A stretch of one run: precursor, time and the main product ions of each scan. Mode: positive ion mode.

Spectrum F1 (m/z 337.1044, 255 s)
337.1044 100
149.0716 13
142.1092 6
83.0804 7

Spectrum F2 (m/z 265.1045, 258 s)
131.9229 100

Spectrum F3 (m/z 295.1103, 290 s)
279.2002 3
277.1820 4
274.0990 5
273.1015 15
272.0942 100
267.0904 10
254.1425 4
254.0875 18
250.9410 15
250.0833 6
249.0779 65
232.9306 15
231.0693 3
229.0539 5
221.1189 5
165.0370 7
158.9659 14
148.9909 4
130.9804 3
116.9734 5
113.9648 11
95.0868 6
90.9770 50
85.0294 6
81.0709 4

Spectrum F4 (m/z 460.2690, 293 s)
415.2172 6
135.0805 24
120.0892 12
119.0858 100

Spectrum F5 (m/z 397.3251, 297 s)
397.3245 40
381.3180 4
380.3163 42
379.3133 100

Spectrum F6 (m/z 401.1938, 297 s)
401.1937 100
379.1301 8
355.1936 14
316.0697 7
309.1816 88

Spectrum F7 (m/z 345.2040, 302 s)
345.2028 100
303.1979 3
143.1643 3
142.0795 4
135.1191 4
109.1027 3
97.1022 8
95.0867 7
95.0168 4
90.9780 15
83.0866 7
81.0711 6
80.9492 4

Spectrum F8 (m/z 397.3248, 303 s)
397.3239 34
381.3189 4
380.3159 32
379.3139 100
296.2978 4

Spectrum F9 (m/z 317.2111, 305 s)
317.2157 100
301.1835 4
299.2031 5
277.1852 4
273.1891 4
272.8589 4
272.2144 4
271.2104 17
271.1822 4
259.1719 5
231.1418 4
227.0446 3
221.1199 3
215.1463 5
205.9245 4
203.9339 4
165.0580 3
149.0973 5
147.0823 3
145.1028 3
139.8648 3
135.1182 4
125.1417 3
109.1022 6
106.0876 13
97.1024 4
95.0867 5
93.9872 3
88.0768 5
81.0712 4

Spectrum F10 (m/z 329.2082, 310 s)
329.2080 100
307.2157 2
304.0630 1
295.2282 3
289.1817 1
287.9609 1
285.1880 4
284.8887 2
282.8887 4
266.8765 2
264.8773 5
254.8902 1
244.8937 1
239.1170 5
226.8964 2
223.1216 1
208.1280 1
207.1243 23
171.0163 17
166.1000 4
165.1136 12
155.0204 2
148.0876 1
135.1185 1
124.0871 12
109.1023 1
97.1023 1
95.0870 1
95.0171 1
86.8827 1
81.0711 1

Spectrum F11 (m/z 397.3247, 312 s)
397.3240 33
380.3162 34
379.3134 100
296.2948 60

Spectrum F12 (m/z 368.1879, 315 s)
345.1640 22
344.1636 6
328.2014 5
328.1688 17
327.1979 42
327.1663 93
327.0813 8
326.1516 9
325.1488 8
323.1659 5
310.1595 30
309.1508 100
309.1182 7
308.1422 8
307.1343 37
305.2155 4
299.1327 8
287.2028 5
283.1572 4
282.1254 4
281.1242 14
280.2113 5
274.0844 4
231.0545 4
203.0226 4
189.0078 14
174.9914 4
171.0341 5
165.1294 4
135.1181 4
121.8429 3
121.1024 3
107.0868 5
101.0725 26
95.0866 8
93.9762 3

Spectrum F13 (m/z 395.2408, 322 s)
395.2401 100
379.3135 15
355.1914 4
354.1845 3
353.1823 1
350.2379 11
349.2344 37
336.1716 2
335.1716 4
331.1826 1
304.2366 3
303.2295 10

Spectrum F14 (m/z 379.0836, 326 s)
379.0859 11
357.1716 11
337.1877 6
335.1000 6
323.0200 12
316.1421 11
314.1454 7
293.1306 9
292.1317 6
291.1240 15
284.9732 7
267.9655 12
266.9584 100
266.9315 5
248.9479 15
238.9640 16
235.0275 5
223.9737 5
222.9686 39
220.9562 7
204.9609 7
193.0175 5
150.0286 6
149.0234 48
136.9548 6
131.0013 3
105.0344 3
89.0610 6

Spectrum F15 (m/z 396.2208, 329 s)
379.3129 6
378.2158 3
373.1903 11
372.1974 3
356.1959 20
355.1928 78
353.1765 7
339.1855 4
338.1855 25
337.1822 100
336.1760 7
335.1664 27
333.1497 4
328.1648 4
327.1612 19
310.1536 6
309.1510 25
307.1359 6
203.0208 4
201.0443 3
189.0059 7
121.0651 3

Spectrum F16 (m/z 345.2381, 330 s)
345.2380 100
305.2124 2
301.2201 7
300.2016 4
299.1949 24
213.1310 1
174.1299 2
164.0810 1
149.1346 2
126.0570 1
115.1549 1
109.1023 2
107.0862 1
95.0867 1
95.0170 2
90.9771 19
88.0767 2
81.0709 2

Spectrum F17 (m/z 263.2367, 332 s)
247.2423 25
246.2298 24
245.2262 83
217.1983 10
189.1663 13
179.1819 10
175.1478 16
165.1639 19
163.1481 27
161.1322 25
151.1488 15
149.1325 28
147.1167 26
137.1326 19
135.1170 40
133.1010 26
131.0340 25
123.1170 44
121.1014 49
119.0856 26
111.1182 11
111.0817 10
109.1015 84
107.0860 32
105.0701 15
99.0818 8
97.1016 29
97.0662 8
95.0859 100
93.0702 26
91.0555 12
85.1024 11
85.0661 11
83.0861 31
81.0704 99
79.0548 16

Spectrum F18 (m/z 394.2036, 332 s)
373.1901 7
372.1906 26
371.1876 100
371.1424 4
369.1727 8
355.1935 12
354.1874 9
353.1764 40
352.1723 4
351.1610 17
349.2409 5
349.1514 3
337.1821 15
335.1724 7
329.1777 5
327.1619 10
309.1510 9
189.0056 5
149.0252 3
89.0611 4

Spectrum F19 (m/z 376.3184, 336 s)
376.3178 100
355.1983 8
353.1815 3
337.1811 15
336.1748 3
335.1650 13
333.1557 3
331.2647 4
330.2503 3
249.2218 2
202.1331 7
201.1286 3
195.1255 7
151.0974 2
149.0252 2
133.0873 3
123.1176 2
119.0025 2
95.0868 2
89.0611 10
85.1024 2
81.0711 2

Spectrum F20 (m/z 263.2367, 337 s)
247.2456 53
246.2326 16
245.2264 60
225.0463 17
223.2077 9
223.0670 19
201.0232 23
194.1923 9
180.1764 8
179.1808 8
177.1659 16
175.1498 9
165.1655 17
163.1482 29
161.1342 15
151.1499 17
149.1324 53
147.1181 9
137.1326 30
135.1171 51
133.1030 21
125.0973 7
123.1170 45
121.1013 61
119.0866 14
111.1183 26
109.1016 80
107.0872 27
97.1016 48
97.0661 16
95.0860 100
93.0710 22
85.1024 23
83.0861 56
81.0705 97
79.0555 20

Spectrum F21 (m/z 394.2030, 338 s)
372.1908 24
371.1877 88
369.1787 7
355.1897 10
354.1794 24
353.1765 100
353.1363 4
351.1680 13
350.2440 4
349.2409 42
349.1940 12
348.1968 9
347.1883 14
337.1882 9
336.1757 11
335.1659 53
333.1534 8
331.1790 13
330.1796 13
329.1762 29
327.1610 18
309.1516 16
307.1392 9
303.2334 8
243.0702 4
195.1226 33
189.0068 5
177.0080 4
173.0130 4
158.9965 8
150.0279 5
149.0252 11
133.0860 21
89.0603 34
85.1026 7
81.0710 4

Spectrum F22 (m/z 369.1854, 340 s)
355.0739 11
341.1700 36
329.2444 50
328.2375 24
327.2292 42
324.1608 10
323.1588 85
322.1638 12
306.1486 20
305.1472 100
304.1541 11
285.1178 11
205.0190 10
193.0195 23
191.0038 60
189.0230 18
187.0080 12
183.0491 13
179.0035 35
178.9882 10
176.9852 57
175.0086 50
174.9927 13
160.9925 24
159.0135 11
136.0439 25
118.9807 17
118.9679 38
109.1025 22
97.1025 10
95.0871 33
91.0586 11
85.0766 36
83.0865 17
81.0711 25
78.0383 31

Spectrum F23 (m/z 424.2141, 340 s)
378.2081 4
356.1957 23
355.1927 91
353.1770 7
339.1849 6
338.1849 26
337.1820 100
336.1683 9
335.1664 33
333.1505 7

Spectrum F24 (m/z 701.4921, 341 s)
374.2355 24
373.2321 100
373.1878 4
373.1672 3
328.2300 22
327.2265 93
327.1902 5
90.9771 47

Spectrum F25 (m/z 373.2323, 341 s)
373.2336 36
328.2302 29
327.2267 100
327.1918 5
109.1023 3
95.0868 3
90.9771 67

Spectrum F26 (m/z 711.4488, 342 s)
619.4435 3
357.2009 3
356.1957 18
355.1927 80
339.1885 3
338.1850 23
337.1820 100
336.1791 7
335.1662 16
118.0513 8

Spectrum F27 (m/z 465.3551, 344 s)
465.3548 100
447.2434 2
421.3586 2
383.0661 1
357.2020 1
356.1952 5
355.1927 22
353.2338 3
353.1851 1
339.1837 6
338.1852 7
337.1823 28
336.1734 2
335.1671 5
239.1485 5
189.0072 2
177.1133 1
171.1398 3
133.0860 4
112.0880 1
95.0866 2
89.0601 5
85.1024 3

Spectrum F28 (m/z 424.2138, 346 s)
356.1967 18
355.1928 80
353.1831 8
339.1879 3
338.1847 24
337.1822 100
336.1734 6
335.1664 32
333.1562 7
189.0086 6
85.0768 15

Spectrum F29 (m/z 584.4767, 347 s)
567.4575 7
555.5028 4
514.7821 4
465.2885 4
441.3455 4
371.2332 7
279.7817 4
177.1144 20
133.0859 66
119.9840 3
90.9385 3
89.0602 100
85.1023 17
85.0774 4

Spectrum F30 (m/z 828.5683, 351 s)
580.3751 9
579.3735 15
577.4084 7
509.2988 9
493.2681 9
447.3546 8
435.2979 9
434.2995 43
433.2982 100
409.1704 13
380.2523 10
379.2509 32
339.0988 13
325.0764 23
299.0847 8
293.1414 15
283.0844 13
281.1051 14
268.9819 7
267.0940 17
254.9990 12
254.9624 18
247.0115 19
240.9835 14
232.9963 11
231.2167 8
230.0020 10
229.0013 71
217.1979 10
214.9857 23
213.0064 25
209.0480 23
197.0118 13
147.1199 44
105.0733 11
91.0579 24

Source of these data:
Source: Homo sapiens
Acquired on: Q Exactive
Preparation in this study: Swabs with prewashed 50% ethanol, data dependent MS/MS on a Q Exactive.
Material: skin or object surface swab
Extract: 50% ethanol swab
Title: MS Group 4 Person 4.1 through 4.4
Accession: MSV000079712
